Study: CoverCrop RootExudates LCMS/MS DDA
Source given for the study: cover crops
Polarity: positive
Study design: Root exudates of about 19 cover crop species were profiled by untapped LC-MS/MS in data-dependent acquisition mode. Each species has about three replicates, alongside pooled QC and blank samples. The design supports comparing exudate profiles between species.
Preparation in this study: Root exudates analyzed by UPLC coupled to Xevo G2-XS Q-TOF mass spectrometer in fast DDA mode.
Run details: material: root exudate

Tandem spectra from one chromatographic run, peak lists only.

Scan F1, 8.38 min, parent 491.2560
173.060 (100), 259.128 (22), 263.162 (13), 291.174 (13), 317.210 (57), 318.211 (18), 319.162 (22), 323.185 (22), 343.227 (30), 351.182 (33), 351.199 (14), 355.211 (17), 385.242 (14), 463.282 (47)

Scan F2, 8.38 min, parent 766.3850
231.153 (2), 287.205 (3), 351.156 (100), 352.154 (8), 352.170 (9), 419.203 (4), 438.223 (21), 438.244 (4), 439.228 (8), 686.919 (3), 766.386 (3)

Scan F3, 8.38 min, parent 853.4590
134.059 (11), 233.158 (8), 342.871 (6), 438.180 (6), 438.217 (99), 438.233 (100), 439.222 (64), 439.256 (9), 497.292 (7), 525.283 (10), 526.205 (7), 661.878 (8), 764.303 (7), 853.469 (19)

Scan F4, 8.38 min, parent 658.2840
159.080 (100), 159.089 (19), 160.081 (19), 173.062 (41), 207.071 (21), 229.052 (29), 255.174 (18), 265.104 (23), 477.261 (29), 487.250 (46), 488.260 (18), 505.258 (94), 505.275 (34), 506.269 (26)

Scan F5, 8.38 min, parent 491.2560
117.076 (13), 173.060 (100), 273.189 (7), 303.198 (9), 317.212 (27), 319.156 (15), 343.227 (23), 344.226 (9), 351.184 (12), 385.233 (9), 397.237 (28), 463.284 (11), 463.299 (11), 491.252 (9)

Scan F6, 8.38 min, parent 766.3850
351.156 (100), 352.162 (11), 352.182 (5), 438.214 (13), 438.228 (18), 438.243 (11), 439.240 (3), 459.219 (3), 533.199 (3), 546.905 (4), 640.359 (7), 726.306 (3), 749.490 (3), 757.884 (4)

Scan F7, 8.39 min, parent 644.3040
173.054 (10), 173.063 (17), 265.106 (6), 301.225 (8), 317.201 (6), 317.215 (10), 343.230 (8), 445.281 (6), 463.274 (11), 463.293 (16), 464.294 (9), 491.279 (100), 492.281 (25), 546.237 (9)

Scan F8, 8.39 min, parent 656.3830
89.059 (45), 89.065 (44), 127.076 (67), 131.065 (100), 133.088 (65), 221.146 (56), 225.132 (59), 263.129 (44), 268.159 (59), 269.151 (91), 270.169 (46), 353.174 (48), 408.143 (48), 557.293 (67)

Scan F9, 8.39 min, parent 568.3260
89.060 (26), 105.071 (41), 119.093 (14), 121.068 (26), 133.087 (100), 165.093 (19), 175.097 (17), 209.119 (20), 251.139 (12), 269.153 (35), 282.186 (12), 435.268 (15), 551.319 (12), 552.170 (18)

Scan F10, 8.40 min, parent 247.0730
93.076 (30), 119.089 (100), 124.090 (80), 124.096 (69), 125.089 (49), 133.038 (39), 135.117 (47), 138.100 (30), 143.076 (24), 145.094 (26), 159.112 (26), 189.169 (29), 203.087 (26), 204.132 (24)

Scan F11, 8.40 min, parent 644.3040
173.061 (13), 173.071 (4), 317.206 (12), 343.230 (17), 358.251 (4), 463.281 (19), 463.306 (9), 464.290 (7), 491.279 (100), 492.286 (38), 493.311 (6), 517.274 (7), 544.807 (7), 644.302 (6)

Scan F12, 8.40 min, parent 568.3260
89.058 (28), 89.067 (40), 105.074 (27), 121.064 (74), 131.091 (34), 133.081 (22), 133.089 (100), 147.081 (57), 165.094 (26), 167.113 (20), 177.111 (29), 269.149 (36), 269.161 (28), 568.329 (28)
